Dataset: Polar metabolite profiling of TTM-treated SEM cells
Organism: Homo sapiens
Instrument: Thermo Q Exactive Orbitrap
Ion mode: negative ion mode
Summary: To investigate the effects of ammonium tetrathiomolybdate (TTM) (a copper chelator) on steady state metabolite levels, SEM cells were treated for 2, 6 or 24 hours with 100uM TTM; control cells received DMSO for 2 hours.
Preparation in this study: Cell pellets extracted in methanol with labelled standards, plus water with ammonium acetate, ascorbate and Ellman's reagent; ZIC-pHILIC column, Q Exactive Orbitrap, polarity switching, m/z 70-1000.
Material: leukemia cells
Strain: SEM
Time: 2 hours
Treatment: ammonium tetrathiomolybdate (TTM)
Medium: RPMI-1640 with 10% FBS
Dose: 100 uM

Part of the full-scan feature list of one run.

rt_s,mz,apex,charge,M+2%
457,294.082,7.6e5,-,-
457,485.126,7.4e5,-,-
457,407.083,5.6e5,-,-
457,375.056,5.6e5,-,-
457,227.067,5.4e5,-,-
457,155.035,5.3e5,-,-
457,303.035,4.7e5,-,-
457,324.065,4.3e5,-,-
457,170.009,3.9e5,-,-
457,301.084,3.9e5,-,-
457,294.009,3.8e5,-,-
457,241.035,3.8e5,-,-
457,378.084,3.6e5,-,-
457,199.072,3.4e5,-,-
458,449.074,3.5e6,-,-
458,407.063,3.3e6,-,-
458,234.061,2.7e6,-,-
458,272.088,1.9e6,-,-
458,274.025,1.8e6,-,-
458,293.068,1.7e6,-,-
458,406.067,1.2e6,-,-
458,406.079,1.1e6,-,-
458,197.009,1.0e6,-,-
458,318.044,1.0e6,-,-
458,408.095,1.0e6,-,-
458,80.965,9.3e5,-,-
458,276.052,9.1e5,-,-
458,401.123,8.6e5,-,-
458,213.981,6.5e5,-,-
458,283.264,6.1e5,-,-
458,295.056,5.9e5,-,-
458,320.068,5.6e5,-,-
458,376.057,5.4e5,-,-
458,290.088,4.9e5,-,-
458,232.046,4.2e5,-,-
458,145.050,3.9e5,-,-
458,393.104,3.7e5,-,-
458,343.067,3.4e5,-,-
458,152.996,3.0e5,-,-
459,303.051,2.5e6,-,-
459,262.056,1.7e6,-,-
459,206.030,1.4e6,-,-
459,249.061,1.4e6,-,-
459,204.051,1.4e6,-,-
459,322.058,1.0e6,-,-
459,260.058,9.4e5,-,-
459,423.094,7.9e5,-,-
459,273.061,7.4e5,-,-
459,216.023,6.8e5,-,-
459,159.010,6.3e5,-,-
459,203.019,6.2e5,-,-
459,392.100,5.6e5,-,-
459,260.077,4.8e5,-,-
459,322.085,4.8e5,-,-
459,492.079,4.8e5,-,-
459,433.079,4.5e5,-,-
459,416.064,4.4e5,-,-
459,433.098,3.9e5,-,-
459,376.068,3.8e5,-,-
459,263.077,3.3e5,-,-
459,274.037,3.3e5,-,-
460,217.035,3.2e6,-,-
460,323.062,2.9e6,-,-
460,309.082,2.2e6,1,-
460,301.056,1.9e6,1,-
460,191.056,1.3e6,-,-
460,124.988,1.2e6,-,-
460,391.079,8.1e5,-,-
460,399.089,7.9e5,-,-
460,270.007,7.8e5,-,-
460,173.045,7.6e5,-,-
460,390.084,5.3e5,-,-
460,300.072,4.5e5,-,-
460,438.106,4.1e5,-,-
460,358.078,3.9e5,-,-
460,127.040,3.7e5,-,-
460,397.098,3.6e5,-,-
460,167.994,3.5e5,-,-
461,154.014,3.6e6,1,-
461,359.061,1.9e6,1,62
461,172.025,1.6e6,-,-
461,86.025,1.2e6,-,-
461,151.996,9.6e5,-,-
461,390.104,7.8e5,-,-
461,345.063,7.3e5,-,-
461,174.040,6.1e5,-,-
461,290.068,5.1e5,-,-
461,380.985,4.4e5,-,-
461,199.170,3.8e5,-,-
461,360.093,3.5e5,-,-
461,341.051,3.3e5,-,-
462,335.078,3.6e6,-,-
462,359.042,1.3e6,-,-
462,389.073,1.2e6,-,-
462,323.078,1.0e6,-,-
462,245.030,8.3e5,-,-
462,347.062,7.3e5,-,-
462,435.094,7.2e5,-,-
462,243.050,6.4e5,-,-
462,143.035,6.0e5,-,-
